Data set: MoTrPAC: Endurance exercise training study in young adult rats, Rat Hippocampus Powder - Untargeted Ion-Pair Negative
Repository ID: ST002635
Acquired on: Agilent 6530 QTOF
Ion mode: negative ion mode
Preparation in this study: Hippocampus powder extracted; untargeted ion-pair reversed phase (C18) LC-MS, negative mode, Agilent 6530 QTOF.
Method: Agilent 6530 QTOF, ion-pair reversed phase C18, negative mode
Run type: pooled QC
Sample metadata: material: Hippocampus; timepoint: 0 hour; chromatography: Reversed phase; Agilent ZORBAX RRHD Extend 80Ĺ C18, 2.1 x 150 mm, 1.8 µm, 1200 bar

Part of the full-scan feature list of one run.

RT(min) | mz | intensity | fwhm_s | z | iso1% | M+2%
9.73 | 402.995 | 4.6e3 | 6 | - | - | -
9.73 | 693.391 | 4.2e3 | 6 | 1 | 34 | -
9.73 | 504.077 | 2.6e3 | 6 | - | - | -
9.73 | 464.000 | 1.6e3 | 7 | - | - | -
9.73 | 806.999 | 1.4e3 | 5 | - | - | -
9.73 | 138.971 | 1.2e3 | 8 | - | - | -
9.73 | 160.045 | 1.1e3 | 5 | - | - | -
9.73 | 1041.041 | 1.1e3 | 15 | - | - | -
9.73 | 574.058 | 9.8e2 | 10 | - | - | -
9.75 | 696.367 | 2.1e3 | 5 | 1 | 25 | -
9.75 | 137.037 | 1.3e3 | 5 | - | - | -
9.76 | 1185.091 | 2.2e3 | 6 | 1 | 45 | 30
9.76 | 827.047 | 1.7e3 | 6 | - | - | -
9.76 | 656.031 | 1.3e3 | 10 | - | - | -
9.76 | 561.967 | 1.2e3 | 4 | - | - | -
9.76 | 1146.071 | 1.2e3 | 4 | 1 | 58 | -
9.76 | 522.945 | 1.1e3 | 4 | - | - | -
9.78 | 507.141 | 3.0e3 | 7 | 1 | 25 | -
9.78 | 764.052 | 2.7e3 | 4 | - | - | -
9.78 | 709.114 | 2.0e3 | 6 | - | - | -
9.78 | 539.985 | 2.0e3 | 6 | - | - | -
9.78 | 369.276 | 1.5e3 | 11 | - | - | -
9.78 | 620.911 | 9.5e2 | 5 | - | - | -
9.80 | 605.108 | 3.4e3 | 6 | - | - | -
9.80 | 1057.952 | 2.0e3 | 4 | 1 | 41 | -
9.80 | 59.015 | 2.0e3 | 10 | - | - | -
9.80 | 1079.934 | 1.8e3 | 5 | - | - | -
9.80 | 985.001 | 1.1e3 | 5 | - | - | -
9.80 | 1009.991 | 9.7e2 | 7 | - | - | -
9.81 | 1001.980 | 2.2e3 | 5 | - | - | -
9.81 | 1017.961 | 1.5e3 | 11 | - | - | -
9.81 | 306.076 | 1.2e3 | 8 | - | - | -
9.81 | 119.036 | 9.7e2 | 11 | - | - | -
9.83 | 777.413 | 3.5e3 | 7 | 1 | 46 | -
9.83 | 780.388 | 2.8e3 | 7 | 1 | 30 | -
9.83 | 806.048 | 2.5e3 | 4 | - | - | -
9.83 | 1107.141 | 2.1e3 | 4 | 1 | 40 | -
9.83 | 1068.119 | 1.7e3 | 5 | - | - | -
9.83 | 1023.963 | 1.6e3 | 3 | - | - | -
9.85 | 1104.048 | 2.4e3 | 4 | - | - | -
9.85 | 696.142 | 2.3e3 | 16 | - | - | -
9.85 | 1180.028 | 2.0e3 | 8 | 1 | 46 | -
9.85 | 1102.080 | 1.5e3 | 4 | 1 | 52 | -
9.85 | 458.939 | 1.5e3 | 5 | - | - | -
9.85 | 1147.045 | 1.3e3 | 8 | - | - | -
9.86 | 722.949 | 3.1e3 | 10 | - | - | -
9.86 | 1048.075 | 2.7e3 | 5 | 1 | 45 | -
9.86 | 820.917 | 2.1e3 | 6 | - | - | -
9.86 | 1160.912 | 2.0e3 | 6 | - | - | -
9.86 | 1042.056 | 1.9e3 | 6 | - | - | -
9.86 | 907.951 | 1.7e3 | 8 | - | - | -
9.86 | 641.203 | 1.6e3 | 8 | - | - | -
9.86 | 1169.094 | 1.5e3 | 8 | - | - | -
9.86 | 1135.100 | 1.0e3 | 12 | - | - | -
9.88 | 1062.945 | 4.5e3 | 7 | 1 | 21 | -
9.88 | 720.011 | 3.2e3 | 7 | - | - | -
9.88 | 436.956 | 2.8e3 | 6 | - | - | -
9.88 | 345.010 | 2.0e3 | 6 | - | - | -
9.88 | 1046.983 | 1.8e3 | 6 | - | - | -
9.88 | 863.987 | 1.7e3 | 6 | - | - | -
9.88 | 973.002 | 1.7e3 | 8 | - | - | -
9.88 | 706.988 | 1.6e3 | 5 | - | - | -
9.88 | 545.972 | 1.3e3 | 10 | - | - | -
9.88 | 1010.133 | 1.2e3 | 4 | - | - | -
9.88 | 1122.009 | 1.1e3 | 5 | - | - | -
9.88 | 742.993 | 1.1e3 | 6 | - | - | -
9.88 | 951.021 | 9.6e2 | 7 | - | - | -
9.90 | 912.074 | 2.0e3 | 7 | 1 | 35 | -
9.90 | 1143.972 | 1.9e3 | 8 | 1 | 39 | -
9.90 | 782.019 | 1.8e3 | 7 | - | - | -
9.90 | 1134.013 | 1.7e3 | 7 | - | - | -
9.90 | 740.394 | 1.6e3 | 9 | - | - | -
9.90 | 1112.031 | 1.5e3 | 6 | - | - | -
9.90 | 441.040 | 1.3e3 | 8 | - | - | -
9.90 | 741.393 | 1.2e3 | 6 | - | - | -
9.90 | 1056.929 | 1.1e3 | 6 | - | - | -
9.90 | 716.935 | 1.0e3 | 6 | - | - | -
9.90 | 951.139 | 9.4e2 | 9 | - | - | -
9.91 | 1169.024 | 1.2e3 | 6 | - | - | -
9.93 | 708.996 | 4.4e3 | 7 | - | - | -
9.93 | 999.109 | 4.1e3 | 7 | 1 | 36 | -
9.93 | 781.038 | 2.6e3 | 9 | - | - | -
9.93 | 681.073 | 1.9e3 | 7 | - | - | -
9.93 | 737.417 | 1.6e3 | 9 | 1 | 45 | -
9.93 | 905.961 | 1.4e3 | 7 | - | - | -
9.93 | 830.021 | 1.3e3 | 6 | - | - | -
9.93 | 826.038 | 1.2e3 | 6 | - | - | -
9.93 | 1021.080 | 9.8e2 | 11 | - | - | -
9.93 | 994.983 | 9.6e2 | 10 | - | - | -
9.95 | 1158.006 | 3.8e3 | 6 | 1 | 34 | -
9.95 | 1136.024 | 2.5e3 | 7 | - | - | -
9.95 | 1070.973 | 2.2e3 | 5 | - | - | -
9.95 | 807.044 | 2.1e3 | 8 | - | - | -
9.95 | 868.071 | 2.0e3 | 7 | - | - | -
9.95 | 803.971 | 2.0e3 | 8 | - | - | -
9.95 | 974.502 | 1.1e3 | 23 | - | - | -
9.95 | 525.950 | 1.0e3 | 6 | - | - | -
9.96 | 1109.985 | 3.5e3 | 6 | - | - | -
9.96 | 1088.003 | 3.5e3 | 5 | 1 | 48 | -
9.96 | 1175.037 | 3.4e3 | 6 | 1 | 32 | -
9.96 | 824.414 | 2.6e3 | 8 | 1 | 54 | -
9.96 | 1120.029 | 2.2e3 | 5 | - | - | -
9.96 | 1022.950 | 2.0e3 | 5 | - | - | -
9.96 | 530.007 | 1.9e3 | 16 | - | - | -
9.96 | 368.999 | 1.9e3 | 8 | - | - | -
9.96 | 893.898 | 1.4e3 | 4 | - | - | -
9.96 | 1171.962 | 1.4e3 | 10 | - | - | -
9.96 | 730.978 | 1.4e3 | 5 | - | - | -
9.96 | 697.180 | 1.3e3 | 7 | - | - | -
9.96 | 1163.996 | 1.2e3 | 6 | - | - | -
9.96 | 831.962 | 1.2e3 | 12 | - | - | -
9.96 | 1054.978 | 1.1e3 | 4 | - | - | -
9.98 | 1197.020 | 3.0e3 | 6 | - | - | -
9.98 | 818.011 | 2.7e3 | 5 | - | - | -
9.98 | 1142.011 | 2.0e3 | 6 | 1 | 40 | -
9.98 | 869.049 | 1.6e3 | 12 | - | - | -
9.98 | 1131.968 | 1.5e3 | 6 | - | - | -
9.98 | 1111.003 | 1.4e3 | 4 | - | - | -
9.98 | 1023.988 | 1.3e3 | 7 | - | - | -
9.98 | 670.962 | 1.2e3 | 9 | - | - | -
9.98 | 891.897 | 1.1e3 | 6 | - | - | -
10.00 | 897.015 | 4.2e3 | 8 | 1 | 41 | -
10.00 | 769.989 | 4.2e3 | 5 | 1 | 23 | -
10.00 | 821.438 | 3.2e3 | 5 | 1 | 31 | -
10.00 | 674.988 | 1.7e3 | 4 | - | - | -
10.00 | 673.969 | 1.6e3 | 6 | - | - | -
10.00 | 918.996 | 1.5e3 | 15 | - | - | -
10.00 | 891.012 | 1.1e3 | 7 | - | - | -
10.00 | 978.931 | 1.1e3 | 5 | - | - | -
10.00 | 980.929 | 9.7e2 | 6 | - | - | -
10.00 | 553.900 | 9.4e2 | 8 | - | - | -
10.01 | 662.011 | 3.1e3 | 6 | - | - | -
10.01 | 802.017 | 1.4e3 | 7 | 1 | 57 | -
10.01 | 683.994 | 1.3e3 | 7 | - | - | -
10.01 | 791.970 | 1.2e3 | 6 | - | - | -
10.01 | 612.147 | 1.1e3 | 11 | - | - | -
10.01 | 1038.170 | 9.6e2 | 8 | - | - | -
10.01 | 513.006 | 9.5e2 | 6 | - | - | -
10.03 | 405.029 | 2.0e3 | 7 | - | - | -
10.05 | 674.082 | 1.2e3 | 9 | - | - | -
10.06 | 662.156 | 3.4e3 | 8 | 1 | 21 | -
10.06 | 1019.531 | 1.5e3 | 15 | - | - | -
10.08 | 784.417 | 2.8e3 | 7 | 1 | 37 | 12
10.08 | 781.443 | 2.8e3 | 7 | 1 | 50 | -
10.08 | 532.983 | 1.4e3 | 22 | - | - | -
10.08 | 485.101 | 1.1e3 | 15 | - | - | -
10.10 | 1015.552 | 1.9e3 | 12 | 1 | 55 | -
10.11 | 1018.529 | 3.4e3 | 11 | - | - | -
10.11 | 633.127 | 1.4e3 | 6 | - | - | -
10.13 | 865.465 | 3.3e3 | 7 | 1 | 61 | -
10.15 | 1059.579 | 3.0e3 | 11 | 1 | 52 | 25
10.18 | 1127.994 | 1.1e3 | 9 | - | - | -
10.18 | 1084.923 | 9.9e2 | 5 | - | - | -
10.20 | 700.969 | 3.7e3 | 7 | 1 | 20 | -
10.20 | 404.131 | 2.8e3 | 8 | 1 | 21 | -
10.20 | 828.445 | 2.0e3 | 8 | 1 | 52 | -
10.20 | 766.109 | 1.4e3 | 6 | - | - | -
10.20 | 1062.943 | 1.2e3 | 6 | - | - | -
10.20 | 124.985 | 1.1e3 | 11 | - | - | -
10.20 | 845.983 | 1.0e3 | 5 | - | - | -
10.20 | 1018.980 | 1.0e3 | 5 | - | - | -
10.20 | 934.174 | 9.5e2 | 6 | - | - | -
10.21 | 700.966 | 4.4e3 | 10 | 1 | 17 | -
10.21 | 338.989 | 2.4e3 | 8 | - | - | -
10.21 | 722.949 | 2.3e3 | 7 | - | - | -
10.21 | 825.469 | 1.6e3 | 9 | 1 | 64 | -
10.21 | 1040.963 | 1.6e3 | 5 | - | - | -
10.21 | 744.932 | 1.4e3 | 8 | - | - | -
10.21 | 744.125 | 1.4e3 | 4 | - | - | -
10.21 | 572.203 | 1.0e3 | 7 | - | - | -
10.21 | 390.117 | 9.4e2 | 6 | - | - | -
10.23 | 909.491 | 1.8e3 | 8 | 1 | 49 | -
10.25 | 1103.606 | 4.3e3 | 12 | 1 | 56 | 22
10.25 | 726.173 | 1.8e3 | 6 | - | - | -
10.25 | 762.169 | 1.6e3 | 8 | 1 | 45 | -
10.26 | 912.466 | 3.6e3 | 8 | 1 | 45 | 16
10.26 | 217.066 | 2.3e3 | 6 | - | - | -
10.26 | 762.084 | 1.6e3 | 6 | - | - | -
10.26 | 435.138 | 1.5e3 | 5 | - | - | -
10.26 | 565.145 | 1.1e3 | 7 | - | - | -
10.26 | 299.069 | 1.0e3 | 6 | - | - | -
10.28 | 444.070 | 1.8e3 | 7 | - | - | -
10.28 | 302.044 | 1.3e3 | 5 | - | - | -
10.28 | 871.094 | 9.5e2 | 7 | - | - | -
10.28 | 346.056 | 9.4e2 | 9 | - | - | -
10.31 | 909.379 | 3.6e3 | 5 | 1 | 38 | -
10.33 | 1071.214 | 2.2e3 | 7 | 1 | 37 | 23
10.33 | 872.470 | 1.8e3 | 6 | 1 | 54 | -
10.33 | 869.494 | 1.6e3 | 5 | 1 | 36 | -
10.33 | 130.945 | 1.2e3 | 12 | - | - | -
10.35 | 1194.632 | 4.6e3 | 13 | 1 | 64 | 30
10.35 | 956.491 | 1.6e3 | 6 | 1 | 85 | -
10.35 | 1093.197 | 1.3e3 | 7 | - | - | -
10.35 | 705.148 | 1.1e3 | 7 | - | - | -
10.36 | 572.219 | 2.2e3 | 5 | 1 | 45 | -
10.36 | 774.076 | 1.8e3 | 7 | - | - | -
10.36 | 683.166 | 1.5e3 | 12 | 1 | 62 | -
10.36 | 495.022 | 1.4e3 | 5 | - | - | -
10.36 | 748.160 | 1.3e3 | 3 | - | - | -
10.36 | 953.518 | 1.1e3 | 6 | - | - | -
10.38 | 752.095 | 3.7e3 | 6 | 1 | 38 | -
10.38 | 347.048 | 3.5e3 | 7 | 1 | 15 | -
10.38 | 1043.158 | 2.6e3 | 7 | - | - | -
10.38 | 717.083 | 1.6e3 | 7 | - | - | -
10.38 | 1065.142 | 1.3e3 | 7 | - | - | -
10.38 | 672.132 | 1.2e3 | 8 | - | - | -
10.38 | 687.046 | 9.4e2 | 10 | - | - | -
10.40 | 388.061 | 4.2e3 | 6 | - | - | -
10.40 | 667.107 | 3.9e3 | 6 | - | - | -
10.40 | 1056.184 | 3.8e3 | 6 | 1 | 43 | -
10.40 | 1078.167 | 3.7e3 | 7 | 1 | 45 | -
10.40 | 1075.186 | 2.9e3 | 6 | 1 | 61 | -
10.40 | 941.214 | 2.8e3 | 5 | 1 | 61 | -
10.40 | 832.063 | 2.7e3 | 7 | 1 | 43 | -
10.40 | 730.114 | 2.6e3 | 8 | 1 | 36 | -
10.40 | 637.122 | 2.5e3 | 5 | - | - | -
10.40 | 1188.442 | 2.4e3 | 6 | - | - | -
10.40 | 963.194 | 2.3e3 | 5 | - | - | -
10.40 | 727.130 | 2.3e3 | 6 | 1 | 47 | -
10.40 | 991.135 | 2.2e3 | 7 | - | - | -
10.40 | 1100.150 | 2.0e3 | 6 | - | - | -
10.40 | 689.090 | 1.9e3 | 5 | 1 | 36 | -
10.40 | 1094.164 | 1.9e3 | 5 | 1 | 36 | -
10.40 | 128.036 | 1.8e3 | 7 | - | - | -
10.40 | 271.058 | 1.3e3 | 6 | - | - | -
10.40 | 432.024 | 1.1e3 | 5 | - | - | -
10.40 | 1174.127 | 1.1e3 | 7 | - | - | -
10.40 | 407.070 | 1.1e3 | 7 | - | - | -
10.40 | 550.107 | 1.0e3 | 6 | - | - | -
10.40 | 1119.150 | 9.4e2 | 8 | - | - | -
10.41 | 403.008 | 4.1e3 | 9 | - | - | -
10.41 | 410.043 | 3.8e3 | 6 | 1 | 14 | -
10.41 | 146.046 | 3.6e3 | 5 | - | - | -
10.41 | 289.068 | 3.5e3 | 6 | - | - | -
10.41 | 650.147 | 3.3e3 | 7 | - | - | -
10.41 | 749.114 | 3.1e3 | 6 | 1 | 37 | -
10.41 | 949.213 | 3.0e3 | 5 | - | - | -
10.41 | 68.079 | 2.9e3 | 6 | - | - | -
10.41 | 68.162 | 2.8e3 | 7 | - | - | -
10.41 | 933.246 | 2.7e3 | 5 | 1 | 32 | -
10.41 | 665.063 | 2.3e3 | 8 | 1 | 33 | -
10.41 | 1015.166 | 2.1e3 | 7 | 1 | 59 | 24
10.41 | 68.327 | 2.1e3 | 7 | - | - | -
10.41 | 96.010 | 1.9e3 | 6 | - | - | -
10.41 | 976.218 | 1.9e3 | 6 | - | - | -
10.41 | 643.079 | 1.7e3 | 8 | 1 | 33 | -
10.41 | 1037.143 | 1.7e3 | 7 | - | - | -
10.41 | 1166.461 | 1.5e3 | 6 | 1 | 55 | -
10.41 | 68.412 | 1.4e3 | 8 | - | - | -
10.41 | 663.095 | 1.2e3 | 4 | - | - | -
10.41 | 798.340 | 1.1e3 | 6 | - | - | -
10.41 | 182.047 | 1.1e3 | 7 | - | - | -
10.41 | 1180.116 | 1.1e3 | 5 | 1 | 74 | -
10.41 | 1196.112 | 1.1e3 | 6 | - | - | -
10.41 | 1053.199 | 1.1e3 | 6 | - | - | -
10.41 | 806.369 | 1.0e3 | 6 | - | - | -
10.43 | 68.245 | 3.0e3 | 7 | - | - | -
10.43 | 997.182 | 1.9e3 | 6 | 1 | 96 | -
10.43 | 771.097 | 1.5e3 | 7 | - | - | -
10.43 | 95.254 | 1.5e3 | 5 | - | - | -
10.43 | 848.056 | 1.4e3 | 8 | 1 | 40 | -
10.43 | 69.910 | 1.3e3 | 5 | - | - | -
10.43 | 95.349 | 1.3e3 | 6 | - | - | -
10.43 | 823.152 | 1.2e3 | 7 | - | - | -
10.43 | 840.387 | 1.1e3 | 7 | - | - | -
10.43 | 97.450 | 1.1e3 | 6 | - | - | -
10.43 | 67.994 | 1.1e3 | 8 | - | - | -
10.45 | 1192.661 | 2.0e3 | 18 | 1 | 43 | -
10.45 | 1035.159 | 1.4e3 | 5 | - | - | -
10.45 | 70.079 | 1.2e3 | 7 | - | - | -
10.45 | 69.994 | 1.1e3 | 7 | - | - | -
10.45 | 70.163 | 1.1e3 | 7 | - | - | -
10.45 | 791.173 | 9.5e2 | 8 | 1 | 59 | -
10.46 | 1013.178 | 2.5e3 | 5 | 1 | 31 | -
10.48 | 1136.192 | 3.6e3 | 4 | 1 | 39 | -
10.50 | 587.098 | 3.3e3 | 6 | - | - | -
10.50 | 671.206 | 2.2e3 | 5 | - | - | -
10.50 | 1172.165 | 1.1e3 | 5 | - | - | -
10.50 | 404.013 | 1.0e3 | 9 | - | - | -
10.50 | 743.027 | 9.6e2 | 11 | - | - | -
10.51 | 832.103 | 3.2e3 | 5 | 1 | 34 | -
10.51 | 1191.658 | 3.1e3 | 19 | - | - | -
10.51 | 693.188 | 2.6e3 | 6 | 1 | 59 | -
10.51 | 609.081 | 9.7e2 | 6 | - | - | -
10.53 | 969.105 | 4.7e3 | 6 | 1 | 53 | -
10.53 | 991.085 | 3.3e3 | 5 | - | - | -
10.53 | 709.093 | 1.7e3 | 8 | 1 | 31 | -
10.53 | 506.026 | 1.6e3 | 6 | - | - | -
10.53 | 1194.147 | 1.2e3 | 5 | - | - | -
10.53 | 731.075 | 1.2e3 | 8 | - | - | -
10.53 | 516.093 | 1.1e3 | 7 | - | - | -
10.53 | 653.231 | 1.0e3 | 7 | - | - | -
10.55 | 795.260 | 3.9e3 | 5 | 1 | 39 | -
10.55 | 695.283 | 3.3e3 | 6 | 1 | 23 | -
10.55 | 798.237 | 2.8e3 | 6 | - | - | -
10.55 | 830.191 | 2.6e3 | 6 | 1 | 46 | -
10.55 | 1081.381 | 2.4e3 | 5 | 1 | 74 | -
10.55 | 874.153 | 2.2e3 | 5 | - | - | -
10.55 | 654.005 | 2.1e3 | 8 | - | - | -
10.55 | 877.264 | 1.9e3 | 5 | - | - | -
10.55 | 1013.065 | 1.9e3 | 6 | 1 | 45 | -
10.55 | 959.132 | 1.3e3 | 6 | 1 | 35 | -
10.55 | 880.238 | 1.2e3 | 5 | - | - | -
10.56 | 509.141 | 3.9e3 | 6 | 1 | 34 | -
10.56 | 569.027 | 2.8e3 | 7 | - | - | -
10.56 | 937.149 | 2.1e3 | 5 | 1 | 36 | -
10.56 | 515.091 | 1.8e3 | 5 | - | - | -
10.56 | 1129.084 | 1.3e3 | 4 | 1 | 42 | -
10.56 | 883.212 | 1.3e3 | 6 | 1 | 35 | -
10.56 | 588.034 | 1.2e3 | 5 | - | - | -
10.56 | 738.985 | 1.0e3 | 4 | - | - | -
10.58 | 512.116 | 1.5e3 | 7 | - | - | -
10.58 | 591.143 | 1.4e3 | 9 | - | - | -
10.60 | 61.989 | 3.3e3 | 9 | - | - | -
10.60 | 410.143 | 1.4e3 | 6 | - | - | -
10.60 | 673.140 | 1.4e3 | 6 | - | - | -
10.60 | 610.110 | 1.3e3 | 8 | - | - | -
10.61 | 984.997 | 1.2e3 | 14 | - | - | -
10.63 | 707.969 | 2.5e3 | 6 | - | - | -
10.63 | 792.949 | 1.4e3 | 6 | - | - | -
10.63 | 685.986 | 1.4e3 | 5 | - | - | -
10.65 | 622.991 | 3.4e3 | 7 | 1 | 29 | -
10.65 | 708.121 | 3.1e3 | 8 | 1 | 43 | -
10.65 | 521.983 | 1.9e3 | 7 | - | - | -
10.65 | 793.098 | 1.2e3 | 6 | - | - | -
10.65 | 877.921 | 1.1e3 | 6 | - | - | -
10.65 | 790.126 | 1.1e3 | 7 | - | - | -
10.65 | 878.075 | 9.8e2 | 10 | - | - | -
10.66 | 645.011 | 1.1e3 | 10 | - | - | -
10.66 | 847.140 | 1.0e3 | 7 | - | - | -
10.68 | 555.153 | 1.0e3 | 5 | - | - | -
10.70 | 665.155 | 2.1e3 | 14 | - | - | -
10.70 | 1057.156 | 1.8e3 | 7 | 1 | 40 | -
10.70 | 869.126 | 1.6e3 | 8 | 1 | 33 | -
10.70 | 910.117 | 1.2e3 | 6 | - | - | -
10.71 | 828.113 | 2.4e3 | 7 | 1 | 31 | -
10.71 | 497.065 | 1.5e3 | 6 | - | - | -
10.71 | 976.087 | 1.3e3 | 8 | - | - | -
10.71 | 1142.129 | 1.2e3 | 6 | 1 | 37 | -
10.71 | 1061.063 | 1.1e3 | 6 | - | - | -
10.71 | 533.171 | 1.0e3 | 9 | - | - | -
10.73 | 891.108 | 2.5e3 | 7 | 1 | 37 | 19
10.73 | 1035.174 | 2.3e3 | 7 | 1 | 53 | 30
10.73 | 771.067 | 9.7e2 | 7 | - | - | -
10.76 | 621.035 | 2.2e3 | 9 | - | - | -
10.76 | 1171.167 | 1.0e3 | 4 | - | - | -
10.78 | 621.039 | 2.4e3 | 11 | 1 | 22 | -
10.79 | 342.044 | 1.8e3 | 7 | - | - | -
10.79 | 1094.095 | 9.7e2 | 5 | - | - | -
10.81 | 707.078 | 4.0e3 | 6 | 1 | 24 | -
10.81 | 1006.164 | 3.0e3 | 5 | 1 | 42 | -
10.81 | 638.032 | 2.7e3 | 6 | 1 | 31 | -
10.81 | 1028.148 | 2.6e3 | 5 | 1 | 46 | -
10.81 | 729.060 | 2.1e3 | 7 | 1 | 35 | -
10.81 | 1050.130 | 2.0e3 | 6 | 1 | 46 | -
10.81 | 751.042 | 1.2e3 | 5 | 1 | 34 | -
10.81 | 1096.579 | 1.1e3 | 8 | 1 | 70 | -
10.81 | 427.023 | 1.1e3 | 6 | - | - | -
10.81 | 1072.115 | 1.0e3 | 6 | - | - | -
10.83 | 302.052 | 3.1e3 | 6 | 1 | 26 | -
10.83 | 1192.089 | 2.9e3 | 6 | 1 | 45 | -
10.83 | 1170.108 | 1.4e3 | 5 | - | - | -
10.83 | 419.987 | 1.3e3 | 4 | - | - | -
10.83 | 432.126 | 1.3e3 | 12 | - | - | -
10.83 | 882.977 | 1.1e3 | 6 | - | - | -
10.83 | 775.174 | 1.0e3 | 4 | - | - | -
10.84 | 755.075 | 2.3e3 | 6 | 1 | 29 | -
10.84 | 191.020 | 9.7e2 | 5 | - | - | -
10.86 | 893.003 | 3.4e3 | 8 | - | - | -
10.86 | 587.979 | 1.4e3 | 11 | - | - | -
10.86 | 561.909 | 9.4e2 | 5 | - | - | -
10.88 | 1012.984 | 4.0e3 | 7 | 1 | 25 | -
10.88 | 1056.947 | 2.7e3 | 5 | 1 | 29 | -
10.88 | 914.987 | 1.3e3 | 10 | - | - | -
10.89 | 612.947 | 2.3e3 | 9 | - | - | -
10.89 | 634.930 | 1.7e3 | 7 | - | - | -
10.89 | 719.910 | 1.2e3 | 14 | - | - | -
10.89 | 1100.910 | 1.2e3 | 4 | - | - | -
10.91 | 549.953 | 1.6e3 | 8 | - | - | -
10.91 | 719.904 | 1.2e3 | 12 | - | - | -
10.91 | 739.201 | 9.9e2 | 9 | - | - | -
10.94 | 652.047 | 4.2e3 | 8 | - | - | -
10.94 | 674.028 | 1.6e3 | 7 | - | - | -
10.96 | 768.183 | 1.6e3 | 7 | 1 | 46 | -
11.19 | 100.933 | 2.0e3 | 4 | - | - | -
11.19 | 459.194 | 1.6e3 | 6 | - | - | -
11.21 | 194.989 | 3.0e3 | 7 | - | - | -
11.21 | 443.182 | 1.2e3 | 9 | - | - | -
11.23 | 178.978 | 3.5e3 | 7 | - | - | -
11.23 | 132.924 | 3.1e3 | 33 | - | - | -
11.23 | 130.993 | 1.8e3 | 6 | - | - | -
11.24 | 112.986 | 2.3e3 | 15 | - | - | -
11.24 | 945.132 | 1.6e3 | 7 | 1 | 39 | -
11.24 | 128.950 | 1.4e3 | 7 | - | - | -
11.26 | 1146.070 | 3.4e3 | 7 | 1 | 40 | 25
11.26 | 1082.167 | 2.3e3 | 6 | 2 | 69 | -
11.26 | 241.012 | 1.8e3 | 10 | - | - | -
11.28 | 327.197 | 2.7e3 | 30 | 1 | 28 | -
11.28 | 1127.096 | 2.0e3 | 8 | 1 | 46 | 50
11.28 | 1093.659 | 1.6e3 | 7 | - | - | -
